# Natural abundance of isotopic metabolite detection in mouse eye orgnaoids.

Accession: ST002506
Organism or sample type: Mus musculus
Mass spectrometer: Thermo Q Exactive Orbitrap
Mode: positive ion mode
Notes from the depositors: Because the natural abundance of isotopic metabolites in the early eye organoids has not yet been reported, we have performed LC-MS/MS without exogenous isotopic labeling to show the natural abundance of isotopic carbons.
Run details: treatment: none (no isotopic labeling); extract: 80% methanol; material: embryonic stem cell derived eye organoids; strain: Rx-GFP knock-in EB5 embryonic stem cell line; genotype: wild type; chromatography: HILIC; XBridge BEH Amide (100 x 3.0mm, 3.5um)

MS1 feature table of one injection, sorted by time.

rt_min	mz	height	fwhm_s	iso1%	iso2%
3.74	272.186	1.1e5	8	-	-
3.77	81.394	7.8e5	8	-	-
3.77	676.488	7.1e5	7	38	-
3.77	716.519	6.3e5	12	45	-
3.77	776.576	6.0e5	7	57	-
3.77	580.270	4.4e5	7	-	-
3.77	716.556	3.6e5	10	-	-
3.77	125.000	3.2e5	7	-	-
3.77	690.506	3.0e5	7	-	-
3.77	283.174	2.7e5	7	-	-
3.77	563.264	2.6e5	5	-	-
3.77	714.504	1.9e5	8	-	-
3.77	301.205	1.7e5	5	-	-
3.80	742.535	5.3e5	15	51	-
3.80	84.284	4.4e5	13	-	-
3.80	81.392	3.3e5	8	-	-
3.80	740.519	2.6e5	12	61	-
3.80	692.555	1.9e5	10	-	-
3.83	770.507	1.9e5	13	-	-
3.83	796.521	1.7e5	13	-	-
3.83	204.226	9.5e4	16	-	-
3.88	131.081	2.1e5	20	-	-
3.88	118.077	1.4e5	92	-	-
3.88	776.551	8.0e4	12	-	-
3.88	89.071	7.1e4	12	-	-
3.88	137.059	3.8e4	36	-	-
3.91	103.087	3.2e5	110	-	-
3.91	112.896	2.7e5	7	-	-
3.91	96.922	2.2e5	7	-	-
3.91	212.149	1.6e5	19	-	-
3.91	92.061	1.3e5	10	-	-
3.91	78.956	1.3e5	9	-	-
3.91	91.095	1.0e5	10	-	-
3.91	175.144	6.8e4	12	-	-
3.91	322.133	5.5e4	14	-	-
3.91	121.065	5.1e4	16	-	-
3.91	97.040	5.0e4	53	-	-
3.91	187.144	3.9e4	32	-	-
3.97	404.206	6.7e5	7	21	-
3.97	432.237	3.4e5	9	-	-
3.97	393.285	3.2e5	7	-	-
3.97	425.135	2.3e5	7	-	-
3.97	445.232	2.0e5	9	-	-
3.97	892.690	1.4e5	19	64	-
3.97	184.045	1.3e5	48	-	-
3.97	824.552	1.1e5	22	-	-
3.97	453.342	9.5e4	16	-	-
3.97	728.555	9.0e4	7	-	-
3.97	685.432	8.3e4	12	-	-
3.97	531.407	7.8e4	16	-	-
3.97	838.627	5.9e4	16	-	-
3.97	200.023	5.5e4	41	-	-
3.97	774.250	5.5e4	9	-	-
4.00	256.175	8.1e5	21	10	-
4.00	746.602	6.0e5	14	46	12
4.00	215.223	5.5e5	19	10	-
4.00	772.617	5.3e5	12	45	-
4.00	138.091	3.4e5	46	-	-
4.00	321.130	3.3e5	51	-	-
4.00	87.399	3.2e5	20	-	-
4.00	129.138	2.5e5	19	-	-
4.00	814.628	2.4e5	22	48	-
4.00	87.397	1.9e5	24	-	-
4.00	297.101	1.9e5	21	-	-
4.00	701.406	1.3e5	11	47	-
4.00	798.536	1.0e5	20	-	-
4.00	278.108	8.6e4	44	-	-
4.00	340.258	7.0e4	14	-	-
4.00	213.054	6.5e4	16	-	-
4.00	123.050	6.2e4	12	-	-
4.00	112.112	5.3e4	12	-	-
4.00	206.138	4.4e4	32	-	-
4.00	172.096	4.2e4	39	-	-
4.00	359.120	4.1e4	7	-	-
4.00	149.071	3.2e4	9	-	-
4.24	123.050	1.1e5	32	-	-
4.28	165.045	3.5e4	22	-	-
4.31	114.070	4.5e4	16	-	-
4.31	150.055	3.9e4	27	-	-
4.33	126.066	6.9e5	30	6	-
4.33	115.096	4.1e5	58	-	-
4.33	143.127	2.7e5	146	-	-
4.33	144.148	2.2e5	52	-	-
4.33	129.112	2.0e5	37	-	-
4.33	132.131	1.9e5	74	-	-
4.33	130.115	1.9e5	53	-	-
4.33	283.122	1.5e5	26	-	-
4.33	124.052	1.3e5	41	-	-
4.33	90.082	1.1e5	48	-	-
4.33	91.086	1.0e5	43	-	-
4.33	222.005	1.0e5	26	-	-
4.33	209.052	9.4e4	21	-	-
4.33	262.134	8.0e4	28	-	-
4.33	164.082	7.4e4	35	-	-
4.33	307.062	6.8e4	30	-	-
4.33	168.025	6.8e4	44	-	-
4.33	164.067	6.3e4	21	-	-
4.33	144.131	5.7e4	35	-	-
4.33	131.127	5.6e4	33	-	-
4.33	102.102	5.3e4	11	-	-
